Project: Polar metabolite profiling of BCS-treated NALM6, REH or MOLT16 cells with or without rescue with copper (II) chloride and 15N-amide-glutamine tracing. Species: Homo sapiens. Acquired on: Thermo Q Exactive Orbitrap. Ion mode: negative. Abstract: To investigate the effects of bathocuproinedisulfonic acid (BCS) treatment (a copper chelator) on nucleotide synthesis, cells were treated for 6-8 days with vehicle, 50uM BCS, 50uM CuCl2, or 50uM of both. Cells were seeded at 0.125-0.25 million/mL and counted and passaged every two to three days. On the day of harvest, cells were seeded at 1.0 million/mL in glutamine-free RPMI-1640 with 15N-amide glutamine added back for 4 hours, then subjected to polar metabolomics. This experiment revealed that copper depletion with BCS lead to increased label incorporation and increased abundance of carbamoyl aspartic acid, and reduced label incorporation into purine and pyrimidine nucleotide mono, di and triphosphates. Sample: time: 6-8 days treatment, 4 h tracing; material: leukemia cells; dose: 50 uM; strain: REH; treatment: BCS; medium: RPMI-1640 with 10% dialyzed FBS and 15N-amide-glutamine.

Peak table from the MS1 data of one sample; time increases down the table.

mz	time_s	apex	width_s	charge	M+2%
366.352	167	3.9e5	4	1	-
84.009	167	2.9e5	41	-	-
152.048	167	2.7e5	32	-	-
96.009	167	2.6e5	41	-	-
147.069	167	2.5e5	7	-	-
367.017	167	2.0e5	4	3	-
160.053	167	2.0e5	13	-	-
185.113	167	1.6e5	47	-	-
150.003	170	2.4e6	13	1	-
147.022	170	1.6e6	62	1	-
161.991	170	1.4e6	70	-	-
130.933	170	7.5e5	30	-	-
265.030	170	5.2e5	21	-	-
223.799	170	5.1e5	3	-	-
552.095	170	4.2e5	32	-	-
407.002	170	4.1e5	26	1	17
309.020	170	3.3e5	21	1	-
181.063	170	3.1e5	32	-	-
101.062	170	2.3e5	41	-	-
122.997	170	2.1e5	52	-	-
522.084	170	1.8e5	27	1	-
166.986	170	1.6e5	13	-	-
577.090	171	5.3e5	17	1	-
303.498	172	4.9e5	12	2	-
144.032	172	4.1e5	30	-	-
295.040	172	3.6e5	20	-	-
232.926	172	2.6e5	3	-	-
165.032	172	1.8e5	74	-	-
100.041	173	6.3e5	19	-	-
162.069	173	3.0e5	13	-	-
147.069	173	2.4e5	4	-	-
116.936	173	2.3e5	22	-	-
116.037	173	2.1e5	24	-	-
195.042	173	1.7e5	27	-	-
548.063	175	2.9e5	16	-	-
298.998	175	2.4e5	20	-	-
304.497	175	2.2e5	20	-	-
105.937	175	2.1e5	31	-	-
178.985	175	1.7e5	9	-	-
223.799	178	8.3e5	4	-	-
221.802	178	6.0e5	5	-	-
114.938	178	5.1e5	22	-	-
225.797	178	4.3e5	5	-	-
190.056	178	2.9e5	25	-	-
125.902	178	2.8e5	7	-	-
299.042	178	1.9e5	14	-	-
366.971	179	2.3e6	18	-	-
397.948	179	2.2e6	21	1	-
121.031	179	1.6e6	28	1	-
80.965	179	1.5e6	12	-	-
123.904	179	1.0e6	21	-	-
220.020	179	6.2e5	4	-	-
253.047	179	5.4e5	27	-	-
563.020	179	4.8e5	20	1	-
135.064	179	4.4e5	12	-	-
533.993	179	3.6e5	18	-	-
132.931	179	3.5e5	30	-	-
214.834	179	3.4e5	18	-	-
442.933	179	3.4e5	20	-	-
212.836	179	3.1e5	16	-	-
353.050	179	2.6e5	18	1	-
368.966	179	2.3e5	15	-	-
131.038	179	2.0e5	6	-	-
122.004	179	1.9e5	25	-	-
151.995	179	1.8e5	24	-	-
650.041	179	1.6e5	13	-	-
136.054	181	3.5e5	35	-	-
325.051	181	1.7e5	12	-	-
135.100	181	1.6e5	12	-	-
225.797	182	3.0e5	7	-	-
399.943	182	2.8e5	12	-	-
223.986	184	5.5e5	37	-	-
197.979	184	2.6e5	12	-	-
219.042	184	2.3e5	19	-	-
198.987	184	2.1e5	24	-	-
179.001	184	1.9e5	9	-	-
578.074	184	1.7e5	12	1	-
354.030	184	1.7e5	19	-	-
209.058	185	1.1e6	27	1	-
179.048	185	5.5e5	31	-	-
132.870	185	2.5e5	29	-	-
197.997	185	2.3e5	22	-	-
199.992	185	2.0e5	31	-	-
209.004	187	1.8e6	30	-	-
564.004	187	4.4e5	12	1	6
340.014	187	4.1e5	16	-	-
131.038	187	2.3e5	13	-	-
120.022	187	2.2e5	7	-	-
447.976	191	6.8e5	31	-	-
223.799	191	4.1e5	4	-	-
448.967	191	3.1e5	19	-	-
221.802	191	2.5e5	4	-	-
202.037	191	1.9e5	18	-	-
197.978	191	1.7e5	10	-	-
213.079	191	1.6e5	9	-	-
175.064	192	2.0e5	13	-	-
180.989	195	1.5e6	87	-	-
186.006	195	9.0e5	22	-	-
179.993	195	1.6e5	18	-	-
135.032	197	1.0e6	19	-	-
